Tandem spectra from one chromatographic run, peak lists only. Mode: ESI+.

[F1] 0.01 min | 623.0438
Ion m/z | Relative intensity
----- | -----
540.0069 | 1000
477.9904 | 349
558.0168 | 289
475.9950 | 209
393.9711 | 197
455.9867 | 196
413.9779 | 110
415.9704 | 109
541.0099 | 94
331.9557 | 91
351.9617 | 66
457.9852 | 62
289.9403 | 49
478.9909 | 49

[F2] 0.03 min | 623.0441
Ion m/z | Relative intensity
----- | -----
540.0056 | 1000
477.9881 | 448
558.0161 | 338
475.9944 | 222
455.9880 | 208
393.9706 | 176
415.9718 | 153
413.9748 | 142
541.0115 | 122
331.9527 | 86
351.9601 | 53

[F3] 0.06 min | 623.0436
Ion m/z | Relative intensity
----- | -----
540.0069 | 1000
558.0176 | 303
477.9891 | 296
475.9948 | 199
393.9715 | 168
455.9877 | 154
541.0096 | 133
415.9720 | 126
413.9769 | 105
331.9536 | 68
351.9611 | 63
478.9846 | 57
289.9431 | 48
457.9820 | 46

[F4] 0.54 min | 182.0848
Ion m/z | Relative intensity
----- | -----
91.0540 | 1000
95.0482 | 356
107.0490 | 255
119.0484 | 146
77.0381 | 85
92.0577 | 79
123.0438 | 68
65.0394 | 67
136.0754 | 53

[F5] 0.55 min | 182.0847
Ion m/z | Relative intensity
----- | -----
91.0544 | 1000
107.0490 | 271
95.0493 | 249
119.0496 | 159
77.0385 | 129
92.0558 | 81
65.0388 | 73
123.0439 | 67
97.9695 | 66
136.0743 | 61
105.0442 | 52
109.0654 | 50
118.0656 | 41

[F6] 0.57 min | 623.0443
Ion m/z | Relative intensity
----- | -----
540.0072 | 1000
558.0186 | 352
477.9900 | 338
475.9947 | 211
393.9689 | 191
541.0094 | 158
413.9761 | 140
455.9854 | 135
331.9543 | 105
415.9735 | 102
351.9621 | 60
478.9833 | 53
289.9417 | 46

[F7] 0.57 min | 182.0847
Ion m/z | Relative intensity
----- | -----
91.0541 | 1000
95.0493 | 321
107.0497 | 289
119.0495 | 166
136.0749 | 133
77.0382 | 107
97.9687 | 99
105.0479 | 58
103.0539 | 52
92.0577 | 52

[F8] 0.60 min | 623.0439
Ion m/z | Relative intensity
----- | -----
540.0061 | 1000
477.9901 | 435
558.0170 | 315
455.9887 | 197
475.9929 | 181
393.9706 | 174
413.9768 | 108
541.0097 | 108
415.9718 | 95
331.9563 | 72
457.9825 | 72
289.9446 | 46
351.9612 | 44

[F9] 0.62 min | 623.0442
Ion m/z | Relative intensity
----- | -----
540.0071 | 1000
477.9888 | 366
558.0182 | 232
475.9948 | 177
393.9720 | 169
455.9886 | 142
415.9729 | 132
541.0093 | 122
413.9777 | 101
331.9540 | 88
289.9438 | 62
457.9867 | 56
353.9550 | 51
351.9593 | 47

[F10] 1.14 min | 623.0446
Ion m/z | Relative intensity
----- | -----
540.0057 | 1000
558.0178 | 311
477.9881 | 290
475.9942 | 178
455.9879 | 171
393.9698 | 165
415.9728 | 120
413.9766 | 119
541.0125 | 110
331.9526 | 72
457.9755 | 61
351.9621 | 55
289.9435 | 50
478.9823 | 49

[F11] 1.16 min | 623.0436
Ion m/z | Relative intensity
----- | -----
540.0062 | 1000
477.9908 | 335
558.0149 | 316
475.9962 | 234
393.9696 | 205
455.9871 | 125
413.9743 | 99
541.0098 | 97
351.9606 | 87
415.9734 | 86
331.9586 | 54
559.0204 | 48
457.9827 | 42
290.9285 | 42
478.9946 | 41

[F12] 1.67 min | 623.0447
Ion m/z | Relative intensity
----- | -----
540.0066 | 1000
477.9895 | 397
558.0181 | 294
475.9933 | 206
393.9728 | 192
455.9888 | 187
415.9720 | 158
413.9780 | 128
541.0123 | 113
331.9560 | 89
351.9564 | 59
269.9394 | 48
289.9447 | 45
457.9845 | 41
311.9431 | 40

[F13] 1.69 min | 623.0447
Ion m/z | Relative intensity
----- | -----
540.0060 | 1000
477.9919 | 414
558.0171 | 336
475.9941 | 257
393.9703 | 242
455.9886 | 211
541.0089 | 173
415.9743 | 155
413.9750 | 125
331.9530 | 95
351.9608 | 81
457.9915 | 72
353.9573 | 72
125.9914 | 67
269.9363 | 53
478.9891 | 51

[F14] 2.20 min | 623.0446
Ion m/z | Relative intensity
----- | -----
540.0065 | 1000
477.9884 | 417
558.0173 | 377
475.9940 | 201
393.9706 | 198
455.9888 | 193
413.9782 | 142
541.0084 | 125
415.9709 | 122
351.9610 | 105
331.9562 | 60
457.9836 | 59
411.9774 | 49
289.9465 | 47
269.9385 | 43
478.9851 | 42

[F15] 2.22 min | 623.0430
Ion m/z | Relative intensity
----- | -----
540.0052 | 1000
477.9900 | 392
558.0143 | 285
475.9916 | 236
455.9881 | 169
393.9705 | 151
413.9772 | 132
415.9731 | 116
541.0079 | 84
331.9552 | 65
125.9922 | 59
457.9842 | 55
478.9819 | 53
351.9590 | 49
352.9468 | 46
289.9442 | 43
353.9560 | 41
559.0183 | 40

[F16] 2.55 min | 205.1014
Ion m/z | Relative intensity
----- | -----
118.0649 | 1000
115.0543 | 522
143.0725 | 518
117.0589 | 354
91.0538 | 267
130.0634 | 242
146.0612 | 194
142.0653 | 192
132.0805 | 179
144.0804 | 178
84.9589 | 135
159.0937 | 107
103.0546 | 106
116.0532 | 105
170.0637 | 92
119.0690 | 88
92.0549 | 74
131.0683 | 57
104.0448 | 49
141.0562 | 37
155.0595 | 37
188.0743 | 37

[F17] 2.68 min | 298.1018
Ion m/z | Relative intensity
----- | -----
136.0616 | 1000
140.9173 | 114
84.0805 | 106
214.9193 | 81
84.9599 | 71
137.0599 | 71
119.0369 | 69
70.0639 | 63
216.9200 | 57
213.1672 | 54
174.0769 | 53
244.9307 | 49
96.9265 | 48
213.0825 | 43
251.9717 | 43

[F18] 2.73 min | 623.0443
Ion m/z | Relative intensity
----- | -----
540.0046 | 1000
558.0190 | 395
477.9917 | 319
475.9928 | 245
455.9897 | 212
393.9702 | 183
541.0083 | 160
331.9544 | 152
413.9786 | 113
289.9443 | 100
415.9717 | 88
353.9597 | 62
290.9276 | 58
351.9614 | 51

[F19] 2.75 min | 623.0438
Ion m/z | Relative intensity
----- | -----
540.0062 | 1000
477.9889 | 357
558.0161 | 281
475.9931 | 184
393.9704 | 169
413.9786 | 137
455.9905 | 123
415.9733 | 121
541.0064 | 110
331.9535 | 71
457.9844 | 55
351.9563 | 52
329.9595 | 51
333.9486 | 45
559.0165 | 45
478.9814 | 42
602.0251 | 41
373.9691 | 41

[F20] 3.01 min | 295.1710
Ion m/z | Relative intensity
----- | -----
136.0754 | 1000
91.0541 | 688
119.0500 | 460
103.0542 | 92
137.0776 | 72
162.0445 | 70
118.0632 | 58
129.1007 | 57
218.0207 | 44

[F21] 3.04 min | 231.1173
Ion m/z | Relative intensity
----- | -----
143.0727 | 1000
158.0957 | 576
130.0648 | 315
156.0804 | 228
168.0802 | 189
144.0772 | 179
117.0584 | 123
115.0540 | 115
157.0879 | 114
167.0729 | 105
84.9588 | 105
154.0670 | 76
118.0638 | 73
131.0842 | 62
169.0883 | 57
146.0612 | 55
152.0634 | 47
155.0714 | 45
91.0537 | 42
74.0242 | 41
103.0551 | 36
144.0454 | 36
141.0695 | 33
131.0652 | 33
159.0977 | 32
196.0768 | 29
229.1336 | 28
116.0640 | 27
92.0572 | 26
116.0399 | 26

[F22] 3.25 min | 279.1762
Ion m/z | Relative intensity
----- | -----
120.0808 | 1000
124.0862 | 433
108.0447 | 319
103.0530 | 248
92.0488 | 181
156.0134 | 103
77.0395 | 76
84.9580 | 67
213.1102 | 64
80.0507 | 63
107.0590 | 61
186.0332 | 54
204.0497 | 51
108.0657 | 48
160.0740 | 45
171.9255 | 44

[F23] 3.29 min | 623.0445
Ion m/z | Relative intensity
----- | -----
540.0070 | 1000
477.9911 | 427
558.0184 | 296
475.9952 | 195
393.9706 | 182
455.9892 | 168
413.9785 | 165
415.9738 | 136
541.0096 | 113
331.9543 | 78
457.9831 | 54
353.9597 | 54
289.9424 | 53
351.9646 | 50
329.9616 | 49

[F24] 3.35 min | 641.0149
Ion m/z | Relative intensity
----- | -----
213.1230 | 1000
245.1135 | 416
638.1947 | 380
625.0593 | 349

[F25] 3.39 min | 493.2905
Ion m/z | Relative intensity
----- | -----
265.0862 | 1000
251.0729 | 303
155.1184 | 245
229.2034 | 217
464.2549 | 216
266.0908 | 211
129.1374 | 175
119.0479 | 134
112.1120 | 98
120.0571 | 89
267.0961 | 79
214.1921 | 78
156.1194 | 72
136.0779 | 71
419.1971 | 71
309.1340 | 64
322.1450 | 57
70.0654 | 56
476.2537 | 55
347.1411 | 54
130.0525 | 51
145.0307 | 51
247.0752 | 50
377.1888 | 50
90.9759 | 48
348.1555 | 48
269.0773 | 45
230.2022 | 44
252.0728 | 44
450.2342 | 44
250.0735 | 43
260.1290 | 41
253.0823 | 40
308.1269 | 39
84.0785 | 36
293.1083 | 35

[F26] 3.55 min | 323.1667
Ion m/z | Relative intensity
----- | -----
164.0705 | 1000
136.0754 | 900
124.0760 | 492
182.0809 | 149
96.0803 | 130
140.0702 | 75
137.0807 | 69
241.0415 | 65
84.0796 | 56
165.0769 | 39
139.0081 | 37
239.0710 | 36
97.0620 | 36
283.0644 | 31
122.0594 | 30
174.0258 | 29
193.0403 | 29
176.9360 | 28

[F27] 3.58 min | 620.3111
Ion m/z | Relative intensity
----- | -----
540.0063 | 1000
477.9907 | 367
558.0168 | 336
475.9952 | 184
455.9888 | 150
393.9757 | 97
541.0069 | 88
415.9717 | 80
351.9628 | 75
413.9770 | 69
478.9892 | 55
289.9437 | 53
457.9861 | 53
353.9567 | 50
559.0253 | 46
291.9417 | 43
125.9912 | 36
411.9817 | 36
269.9388 | 35
494.0066 | 32
476.9988 | 31
331.9551 | 29
395.9634 | 28
371.9653 | 25
414.9697 | 25
311.9440 | 23
248.9798 | 23
329.9542 | 23
373.9619 | 22
602.0060 | 22
268.9887 | 21
290.9288 | 21
333.9411 | 21
456.9970 | 21

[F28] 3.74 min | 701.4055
Ion m/z | Relative intensity
----- | -----
644.0167 | 1000
435.5352 | 187
156.0739 | 176
392.1192 | 168
110.0665 | 157
367.2527 | 157
621.8004 | 157
552.4206 | 154

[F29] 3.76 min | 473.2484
Ion m/z | Relative intensity
----- | -----
297.1127 | 1000
473.2414 | 968
255.1023 | 798
114.1031 | 752
315.1219 | 506
414.1910 | 291
256.1037 | 243
223.0773 | 218
298.1167 | 218
131.1299 | 181
325.1063 | 160
107.0485 | 159
97.0761 | 148
316.1204 | 110
456.2225 | 102
72.0816 | 99
415.1928 | 82
219.0680 | 78
180.1063 | 74
317.1282 | 70
123.0436 | 69
252.1247 | 57
349.2015 | 54
115.0857 | 52
265.0880 | 50
263.1085 | 48
455.2231 | 48
181.0605 | 48
284.1138 | 48
137.0688 | 46
279.1036 | 46
169.0607 | 41
248.0802 | 41
203.0703 | 40

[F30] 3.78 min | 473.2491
Ion m/z | Relative intensity
----- | -----
297.1114 | 1000
255.1020 | 928
114.1028 | 720
315.1223 | 464
131.1295 | 420
298.1141 | 227
223.0753 | 220
256.1040 | 185
107.0492 | 165
414.1905 | 148
72.0808 | 107
70.0643 | 96
325.1107 | 86
308.1514 | 75
97.0738 | 74
279.1026 | 68
289.1258 | 63
316.1206 | 61
456.2122 | 61
115.1064 | 60
290.1352 | 57
395.1086 | 56
245.1311 | 54
267.0886 | 54
219.0637 | 53
161.0546 | 52
132.1328 | 51
186.9540 | 50
304.1144 | 50
195.0732 | 47
214.1607 | 47
334.1264 | 46
307.1608 | 45
333.1420 | 45
283.1036 | 44
415.1994 | 44

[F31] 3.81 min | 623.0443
Ion m/z | Relative intensity
----- | -----
540.0051 | 1000
477.9898 | 476
558.0161 | 407
475.9956 | 240
455.9881 | 161
415.9712 | 159
541.0101 | 154
393.9687 | 140
413.9758 | 115
353.9597 | 73
351.9595 | 71
289.9426 | 61
311.9512 | 59
478.9863 | 55
333.9480 | 54
559.0192 | 54
457.9810 | 51

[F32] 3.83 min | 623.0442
Ion m/z | Relative intensity
----- | -----
540.0070 | 1000
477.9895 | 473
558.0173 | 321
475.9930 | 235
415.9731 | 201
455.9827 | 178
393.9706 | 168
541.0084 | 128
413.9735 | 113
351.9594 | 81
457.9854 | 80
289.9424 | 76
331.9568 | 64
269.9373 | 63
353.9556 | 62
290.9343 | 51
478.9923 | 50

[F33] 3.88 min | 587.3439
Ion m/z | Relative intensity
----- | -----
197.1285 | 1000
134.0963 | 242
223.1452 | 236
198.1277 | 133
524.2997 | 102
569.3175 | 89
313.1776 | 76
163.1081 | 68
509.2926 | 67
84.0790 | 66
130.0850 | 66
135.1060 | 62
271.0710 | 59
201.1232 | 54
229.1528 | 53
525.3043 | 51
337.1776 | 49
355.1978 | 45
139.0382 | 45
571.3275 | 45
233.0804 | 44
295.1703 | 44
356.0268 | 44
180.1002 | 41
297.9509 | 41
311.0204 | 41
70.0331 | 41
241.1166 | 38
392.8571 | 38
400.1398 | 38
570.3241 | 38
526.3084 | 37

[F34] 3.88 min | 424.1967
Ion m/z | Relative intensity
----- | -----
180.1017 | 1000
124.0746 | 302
181.1066 | 131
295.1913 | 51
343.1598 | 47
400.1537 | 46
303.1763 | 44
120.0821 | 42

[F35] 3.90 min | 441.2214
Ion m/z | Relative intensity
----- | -----
107.0491 | 1000
114.1022 | 516
293.0793 | 502
265.0872 | 491
72.0818 | 380
187.0391 | 339
131.1290 | 284
283.0955 | 258
108.0514 | 162
266.0893 | 144
317.1577 | 117
258.1123 | 112
382.1638 | 93
97.0751 | 91
159.0415 | 90
247.0696 | 87
219.0809 | 86
294.0877 | 83
119.0504 | 77
98.9130 | 70
284.1013 | 65
407.1798 | 64
115.1059 | 63
157.1094 | 58
299.1337 | 57
237.0911 | 56
423.2057 | 52
188.0406 | 51
240.1015 | 50
241.0927 | 50
406.1818 | 49
189.0600 | 43
227.1163 | 41
98.0791 | 40
177.0598 | 37
271.1113 | 36

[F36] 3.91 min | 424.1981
Ion m/z | Relative intensity
----- | -----
180.1014 | 1000
124.0766 | 193
120.0841 | 106
162.9178 | 101
303.1706 | 88
181.1041 | 83
125.0790 | 82
138.0910 | 82
331.2188 | 69
86.0956 | 66
313.2070 | 64
150.0538 | 62
338.9002 | 60
257.1075 | 59
208.0970 | 58
409.1731 | 58
190.0852 | 57
283.1191 | 56
217.0892 | 55

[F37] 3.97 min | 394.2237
Ion m/z | Relative intensity
----- | -----
180.1016 | 1000
124.0776 | 182
86.0938 | 108
303.1712 | 103
288.9785 | 76
182.1076 | 67
181.1005 | 64
120.0831 | 61
233.0822 | 55
166.0853 | 54
134.0950 | 52

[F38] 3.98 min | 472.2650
Ion m/z | Relative intensity
----- | -----
229.1549 | 1000
219.1467 | 140
120.0797 | 90
345.1474 | 77
70.0653 | 73
303.1735 | 68
180.0989 | 67
341.1205 | 55
413.3154 | 53

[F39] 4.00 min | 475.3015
Ion m/z | Relative intensity
----- | -----
229.1559 | 1000
120.0799 | 273
230.1523 | 216
70.0661 | 160
307.1284 | 122
219.1479 | 91
220.1541 | 74
300.9164 | 65
250.9521 | 61
180.1039 | 57
254.0690 | 52

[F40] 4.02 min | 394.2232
Ion m/z | Relative intensity
----- | -----
180.1021 | 1000
124.0760 | 173
181.1059 | 166
58.9608 | 64
120.0796 | 64
110.1041 | 46
315.8823 | 36
265.1258 | 35
208.9954 | 30
298.0635 | 30

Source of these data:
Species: Homo sapiens
Acquired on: maXis
Preparation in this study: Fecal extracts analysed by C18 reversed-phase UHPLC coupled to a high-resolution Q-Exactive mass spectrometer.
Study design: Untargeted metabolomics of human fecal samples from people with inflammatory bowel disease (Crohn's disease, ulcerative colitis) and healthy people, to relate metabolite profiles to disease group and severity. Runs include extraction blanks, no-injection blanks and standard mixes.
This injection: material: feces; clinical group: Crohn's disease
Dataset: IBD Severity Part 2 Human Samples
